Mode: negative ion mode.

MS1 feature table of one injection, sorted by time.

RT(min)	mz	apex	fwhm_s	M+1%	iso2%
5.92	170.831	3.7e1	7	-	-
5.92	168.841	2.6e1	4	-	-
5.92	372.041	2.3e1	7	-	-
5.93	521.017	7.2e1	2	-	-
5.93	523.017	5.3e1	3	-	-
5.93	1313.476	5.3e1	6	-	-
5.93	1022.140	5.2e1	8	-	-
5.93	172.830	2.8e1	19	-	-
5.93	1028.338	1.6e1	4	-	-
5.94	1000.286	6.0e1	3	-	-
5.94	612.975	4.2e1	3	-	-
5.94	1020.142	3.7e1	7	-	-
5.94	1044.102	3.4e1	3	-	-
5.94	477.931	1.7e1	6	-	-
5.94	1312.450	8.6e1	6	80	-
5.94	1016.150	6.9e1	7	-	-
5.94	431.121	4.9e1	5	-	-
5.94	496.089	4.7e1	3	-	-
5.94	980.187	3.5e1	5	-	-
5.94	1503.251	2.6e1	4	-	-
5.95	998.289	1.1e2	6	-	-
5.95	1493.270	9.8e1	6	-	-
5.95	926.184	9.0e1	8	46	-
5.95	1491.269	7.8e1	6	-	-
5.95	1054.123	7.6e1	5	-	-
5.95	993.175	6.7e1	6	-	-
5.95	1500.260	6.1e1	6	71	-
5.95	984.267	4.3e1	8	-	-
5.95	1086.110	4.3e1	5	-	-
5.95	1452.322	4.3e1	6	-	-
5.95	312.987	2.7e1	4	-	-
5.95	227.021	2.2e1	5	-	-
5.95	1581.264	2.1e1	4	-	-
5.95	1978.333	1.6e1	3	-	-
5.96	508.086	7.5e1	6	-	-
5.96	477.741	7.2e1	4	-	-
5.96	1056.113	6.5e1	7	-	-
5.96	1122.383	6.2e1	6	-	-
5.96	320.962	5.8e1	3	-	-
5.96	1960.366	4.7e1	4	107	-
5.96	477.481	4.2e1	4	-	-
5.96	298.077	4.0e1	4	-	-
5.96	636.021	3.9e1	5	-	-
5.96	1470.297	3.6e1	6	-	-
5.96	460.080	3.6e1	4	-	-
5.96	1458.274	3.2e1	4	-	-
5.96	446.101	2.5e1	6	-	-
5.96	1077.079	2.3e1	4	-	-
5.96	877.261	1.6e1	5	-	-
5.97	428.103	9.4e1	6	30	-
5.97	979.183	9.3e1	9	-	-
5.97	462.093	8.8e1	8	31	-
5.97	1057.112	8.3e1	5	-	-
5.97	1432.334	7.7e1	4	45	-
5.97	1482.274	7.3e1	6	-	-
5.97	478.746	7.1e1	4	-	-
5.97	508.093	5.9e1	5	-	-
5.97	241.003	4.8e1	6	-	-
5.97	274.991	4.7e1	5	-	-
5.97	314.057	4.5e1	5	-	-
5.97	638.161	4.1e1	3	-	-
5.97	994.160	3.5e1	4	71	-
5.97	1108.090	2.9e1	4	-	-
5.97	1964.370	2.9e1	5	-	-
5.97	1453.300	2.8e1	4	-	-
5.97	1512.264	2.4e1	4	-	-
5.98	290.982	1.1e2	3	-	-
5.98	1493.250	1.1e2	4	-	-
5.98	1094.378	9.8e1	5	63	-
5.98	1017.138	9.2e1	7	69	70
5.98	259.013	8.8e1	7	-	-
5.98	1497.261	7.9e1	7	92	-
5.98	1104.109	7.6e1	6	109	69
5.98	969.221	7.2e1	9	-	-
5.98	179.882	6.5e1	6	-	-
5.98	474.093	5.1e1	9	-	-
5.98	1468.288	4.1e1	6	-	-
5.98	927.199	3.5e1	6	77	-
5.98	1964.406	2.9e1	7	-	-
5.98	477.662	2.2e1	4	-	-
5.99	1015.142	1.1e2	8	-	-
5.99	1004.155	8.6e1	4	56	-
5.99	971.243	5.6e1	4	-	-
5.99	844.095	4.9e1	6	-	-
5.99	1096.393	4.4e1	3	42	-
5.99	1048.136	4.3e1	8	-	-
5.99	628.001	3.0e1	7	-	-
5.99	1448.363	3.0e1	4	-	-
5.99	1300.438	2.6e1	3	-	-
5.99	1330.507	2.3e1	4	-	-
5.99	1510.272	2.2e1	4	-	-
6.00	992.186	5.8e1	8	-	-
6.00	1298.434	5.4e1	5	-	-
6.00	1502.253	3.8e1	7	-	-
6.00	626.997	3.6e1	6	-	-
6.00	1284.365	3.1e1	4	-	-
6.00	610.967	2.5e1	5	-	-
6.00	1061.104	2.2e1	8	-	-
6.00	168.891	2.2e1	6	-	-
6.00	960.243	2.1e1	5	-	-
